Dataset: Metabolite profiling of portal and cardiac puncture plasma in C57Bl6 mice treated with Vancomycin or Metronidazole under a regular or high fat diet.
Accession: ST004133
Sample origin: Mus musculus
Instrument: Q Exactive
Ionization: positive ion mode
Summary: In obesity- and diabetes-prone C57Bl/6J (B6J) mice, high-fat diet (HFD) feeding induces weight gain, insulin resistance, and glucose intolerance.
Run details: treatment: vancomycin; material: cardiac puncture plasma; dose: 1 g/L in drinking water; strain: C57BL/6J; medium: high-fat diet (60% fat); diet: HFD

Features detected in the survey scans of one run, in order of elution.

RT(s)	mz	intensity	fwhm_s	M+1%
138	277.162	1.4e6	2	14
138	155.069	1.2e6	3	12
138	137.059	1.1e6	3	8
138	159.064	8.8e5	3	8
138	188.099	7.0e5	3	-
138	373.137	3.7e5	2	26
138	489.206	3.7e5	2	21
138	113.059	3.4e5	2	-
138	150.091	2.9e5	2	-
138	458.344	1.7e5	2	-
139	243.121	2.7e6	2	14
139	241.142	2.3e6	3	13
139	193.158	1.5e6	2	11
139	248.147	1.1e6	6	-
139	315.131	1.1e6	3	19
139	141.090	1.0e6	6	9
139	256.225	1.0e6	2	16
139	225.111	7.3e5	3	18
139	261.131	4.8e5	3	12
139	141.054	4.6e5	3	-
139	205.106	3.3e5	3	-
139	81.069	3.1e5	3	-
139	181.085	3.0e5	3	-
139	258.204	2.9e5	2	-
139	152.070	2.4e5	5	-
139	278.158	2.3e5	3	-
139	172.169	2.2e5	2	-
139	154.085	2.2e5	3	-
139	391.147	2.1e5	3	-
139	105.069	1.9e5	4	-
139	211.168	1.9e6	2	14
139	173.116	1.1e6	2	10
139	273.252	9.6e5	2	18
139	155.106	7.8e5	3	6
139	166.085	6.3e5	2	11
139	175.147	6.3e5	2	-
139	179.142	4.7e5	2	-
139	540.231	4.6e5	2	-
139	95.085	4.5e5	3	-
139	197.153	4.5e5	2	-
139	559.170	4.4e5	2	40
139	105.090	4.4e5	2	-
139	211.132	3.9e5	3	-
139	137.095	3.9e5	3	-
139	87.080	3.7e5	3	-
139	250.176	3.7e5	2	-
139	326.303	3.1e5	2	-
139	466.407	3.1e5	2	31
139	328.318	3.0e5	3	-
139	265.080	2.6e5	2	-
139	144.137	2.4e5	2	-
139	185.030	2.3e5	10	-
139	272.220	2.2e5	2	-
139	109.101	2.1e5	2	-
139	190.143	2.1e5	2	-
139	254.210	2.0e5	2	-
139	386.226	1.9e5	2	-
139	201.231	1.9e5	28	-
139	343.163	1.8e5	3	-
139	363.152	1.8e5	2	-
139	303.178	1.7e5	2	-
139	253.103	1.7e5	3	-
139	224.184	6.9e5	3	17
139	117.090	1.7e5	6	-
139	153.090	1.2e6	2	11
139	285.129	1.1e6	3	15
139	246.058	8.3e5	2	-
139	191.127	4.2e5	3	-
139	73.064	3.1e5	3	-
139	345.142	2.9e5	3	-
139	217.161	2.8e5	5	-
139	161.131	2.1e5	2	-
139	208.153	1.8e5	2	-
139	115.075	1.7e5	3	-
139	645.286	1.7e5	2	-
140	200.163	9.2e5	2	12
140	131.106	5.3e5	3	-
140	377.168	4.9e5	3	-
140	438.376	4.6e5	3	28
140	452.391	4.5e5	2	30
140	346.145	4.3e5	2	-
140	300.287	4.3e5	2	-
140	144.981	2.4e5	2	-
140	218.153	2.1e5	1	-
140	177.090	1.2e6	5	-
140	279.091	3.5e5	2	-
140	209.116	3.0e5	6	-
140	149.095	2.4e5	4	-
140	200.042	2.3e5	3	-
140	289.246	1.7e5	2	-
140	195.101	1.8e6	4	-
140	253.052	1.1e6	3	9
140	308.204	7.7e5	5	-
140	230.174	6.7e5	2	14
140	212.163	6.5e5	2	8
140	334.145	6.5e5	6	-
140	149.116	5.9e5	3	-
140	145.060	4.3e5	3	-
140	224.090	2.1e5	3	-
140	232.068	1.2e6	4	-
